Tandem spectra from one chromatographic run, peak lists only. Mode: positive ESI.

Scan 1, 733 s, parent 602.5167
intense: 602.5089
moderate: 88.1132
faint: 102.1276, 212.1168, 272.9301, 416.2461, 417.2643, 507.1447, 525.2183, 585.4195

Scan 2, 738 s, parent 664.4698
intense: 664.4601
moderate: 496.2681, 552.3313, 608.3941, 629.5369
faint: 88.1114, 102.1285, 133.0885, 233.1928, 277.2130, 377.2590, 439.1949, 439.2120, 440.2120, 495.2685, 551.3256, 563.4128, 576.4324, 577.4280, 606.4263, 607.4011, 647.4276, 647.5521

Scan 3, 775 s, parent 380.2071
intense: 102.1285, 279.0930
moderate: 88.1136, 259.9394
faint: 60.0835, 84.0833, 98.9750, 195.1246, 201.0454, 225.9234, 251.0461, 256.9617, 259.9776, 260.9667, 285.9418, 293.1052, 295.0900, 297.1569, 297.1776, 301.8798, 319.8782, 319.9369, 319.9987, 338.9697, 339.1577, 363.3174

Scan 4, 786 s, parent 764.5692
intense: 764.5752
moderate: 102.1289, 579.5346
faint: 88.1138, 184.0754, 413.2651

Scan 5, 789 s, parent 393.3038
intense: 149.0235, 150.0267, 151.0284
moderate: 167.0335, 168.0374
faint: 57.0721, 71.0877, 72.0907, 88.1131, 113.1335, 114.1374, 121.0302, 122.0330, 123.0346, 169.0387, 262.1514, 263.1537, 271.9417, 272.9430, 279.1573, 280.1629, 281.1666, 297.9144, 315.9302, 332.9533, 333.0244, 333.1425

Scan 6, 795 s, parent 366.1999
intense: 279.0934
moderate: 88.1133, 201.0455, 366.2020
faint: 102.1272, 173.0525, 203.0517, 223.1056, 244.8845, 246.0119, 263.0203, 280.1063, 280.9261, 283.2194, 286.8931, 296.9082, 305.9887, 314.9236, 331.9677, 349.1962, 349.2258, 349.2657, 349.2999

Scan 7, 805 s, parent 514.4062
intense: 88.1127, 413.2669, 514.4119
faint: 102.1303, 116.1428, 329.2001, 371.1651, 429.2317, 454.2107

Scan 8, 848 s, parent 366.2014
intense: 279.0930
moderate: 88.1130, 201.0460, 366.2001
faint: 102.1276, 223.1058, 296.9160, 331.9489

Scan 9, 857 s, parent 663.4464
intense: 663.4534
moderate: 495.2667, 551.3275, 607.3923
faint: 88.1143, 102.1292, 327.0784, 383.1382, 413.2724, 439.2068, 562.4014, 576.4180

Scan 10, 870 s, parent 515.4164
intense: 515.4186
moderate: 88.1136, 143.0156, 329.2159
faint: 55.0200, 89.0053, 89.1181, 102.1294, 115.0222, 125.1072, 161.0312, 413.2638, 414.2699, 437.2064, 437.2265, 455.2259

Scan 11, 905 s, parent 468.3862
intense: 468.3888
moderate: 133.0861, 283.1757, 451.3653
faint: 88.1118, 89.0612, 102.1289, 177.1109, 239.1504, 263.0209, 381.2149, 408.0706, 433.3335

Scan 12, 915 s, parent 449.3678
intense: 59.0630
faint: 88.1134, 102.1291, 350.3396

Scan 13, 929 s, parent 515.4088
intense: 88.1138, 102.1283, 143.0155, 329.2124, 414.2743, 455.2252
moderate: 55.0213, 89.0043, 89.1171, 115.0207, 125.1096, 161.0246, 413.2682, 437.2130, 455.1079, 455.1928, 455.2628, 457.3043
faint: 123.9440, 125.0684, 161.0180, 263.0463, 345.1767, 357.2103, 395.0092, 413.2969, 414.2156, 430.2282, 432.2624, 432.3005, 437.2417, 471.1265, 471.2858, 487.3240, 498.3476, 498.4493

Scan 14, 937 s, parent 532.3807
intense: 515.4127
moderate: 143.0159, 329.2160, 532.3840
faint: 55.0208, 89.0065, 115.0209, 133.0876, 161.0274, 233.1905, 277.2140, 347.2295, 403.2331

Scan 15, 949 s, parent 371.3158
intense: 59.0628, 88.1131, 371.3103
moderate: 102.1267, 111.0435, 129.0536, 147.0643, 250.9891, 259.1896, 266.9994, 268.2628, 284.1908
faint: 57.0735, 83.0514, 89.1193, 101.0579, 107.9673, 123.0436, 241.1829, 250.9695, 251.0195, 294.2089, 311.0648, 311.1332, 354.3361, 355.0724, 355.0795

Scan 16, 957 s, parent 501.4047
intense: 501.4058
moderate: 88.1134, 102.1299, 413.2661
faint: 59.0624, 103.1335, 111.0948, 323.2361, 381.1874, 440.9708, 441.0841, 441.2325, 466.2895, 466.3102, 484.3717

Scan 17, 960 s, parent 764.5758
intense: 764.5746
moderate: 102.1285, 579.5330
faint: 88.1138, 413.2669

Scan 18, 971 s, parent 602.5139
intense: 88.1131, 602.5159
moderate: 212.1179
faint: 88.0804, 89.0607, 102.1269, 133.0804, 177.1144, 385.3277, 413.2700, 416.2587, 417.2587, 482.2164, 507.1523, 525.2150, 525.9023, 537.2413, 537.2642, 585.4272

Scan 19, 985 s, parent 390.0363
intense: 88.1134, 107.9674, 276.8971, 294.9126, 329.8650, 329.8985
moderate: 252.9076, 271.9409, 284.8909, 304.9786, 329.8857, 329.9492, 329.9811, 346.0152, 346.0312, 349.0028, 355.0711, 371.9098
faint: 80.9485, 100.1101, 102.1248, 284.9099, 329.9264, 329.9584, 348.9804, 355.2946, 371.8948

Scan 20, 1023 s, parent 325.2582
intense: 88.1135
moderate: 208.1703, 238.1562, 242.1848, 264.9962, 265.0432
faint: 84.0823, 102.1289, 107.9675, 127.0818, 127.0940, 142.0169, 167.0094, 180.1721, 181.0627, 183.0165, 196.1488, 204.9418, 205.0105, 205.0681, 222.9724, 223.1073, 224.1082, 226.1810, 242.1523, 264.9518, 265.0744, 266.1859, 307.1429, 307.1639, 308.2590

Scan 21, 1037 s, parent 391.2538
intense: 149.0235
moderate: 167.0340
faint: 57.0728, 71.0874, 113.1330, 121.0286, 261.1486, 279.1594

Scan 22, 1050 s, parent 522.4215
intense: 132.1381
faint: 86.0987, 88.1116, 102.1284, 127.0392, 145.0468, 163.0605, 325.1131, 372.9641, 435.2711, 462.1064

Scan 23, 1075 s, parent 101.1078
intense: 101.1094
moderate: 55.0572, 56.0606, 59.0633, 84.0900
faint: 54.0458, 60.0487, 60.0861, 82.9979, 83.0482, 83.0868

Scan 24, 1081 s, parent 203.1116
intense: 82.9989, 101.0100, 143.0556
moderate: 143.0198, 203.1138
faint: 83.9980, 102.0143, 111.0028, 125.0240, 141.0718, 161.0671, 161.0886, 162.0278, 168.1041, 170.9959, 184.9974

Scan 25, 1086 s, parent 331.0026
intense: 98.9850, 176.9886, 314.1461, 330.9986
moderate: 88.1130, 91.0566, 149.0240, 150.0267, 174.9929, 205.0831, 206.0860, 228.8410, 252.9977, 254.9933, 270.9052, 314.1671
faint: 59.0640, 65.0380, 80.9805, 92.0592, 100.9894, 206.1122, 211.0615, 212.9099, 226.9914, 227.0191, 234.9016, 255.0129, 270.8675, 270.8920, 270.9877, 271.0272, 271.0446, 312.9520, 313.1580, 321.8786

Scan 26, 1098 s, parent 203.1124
intense: 82.9994, 101.0093, 143.0556
moderate: 143.0191, 203.1121
faint: 83.9983, 84.0167, 99.9831, 101.9490, 101.9727, 102.0921, 102.9680, 111.0035, 125.0132, 128.9526, 146.0766, 161.0656, 161.0768, 161.0943, 161.9688, 162.0034

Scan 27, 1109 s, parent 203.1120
intense: 82.9988, 101.0093, 143.0555
moderate: 143.0189, 203.1136
faint: 70.0678, 83.9999, 84.9954, 93.0686, 101.9513, 102.9743, 111.0016, 119.0174, 125.0106, 125.0225, 125.0443, 128.9522, 129.0672, 142.0354, 142.9333, 142.9989, 144.0531, 161.0327, 161.0686, 161.0820, 161.0981, 161.9690, 184.0333, 185.0419, 185.0902, 185.1391, 186.1055, 186.1222

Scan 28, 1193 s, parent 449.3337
intense: 449.3375
moderate: 59.0626, 88.1134, 284.9683, 284.9885, 300.9912, 366.2137
faint: 178.9485, 222.9387, 238.9556, 240.9846, 328.9759, 389.0369, 414.3084

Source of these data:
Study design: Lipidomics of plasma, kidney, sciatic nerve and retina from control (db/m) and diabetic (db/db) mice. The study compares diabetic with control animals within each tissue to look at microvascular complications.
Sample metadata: material: lipid standards; run type: standard
Study: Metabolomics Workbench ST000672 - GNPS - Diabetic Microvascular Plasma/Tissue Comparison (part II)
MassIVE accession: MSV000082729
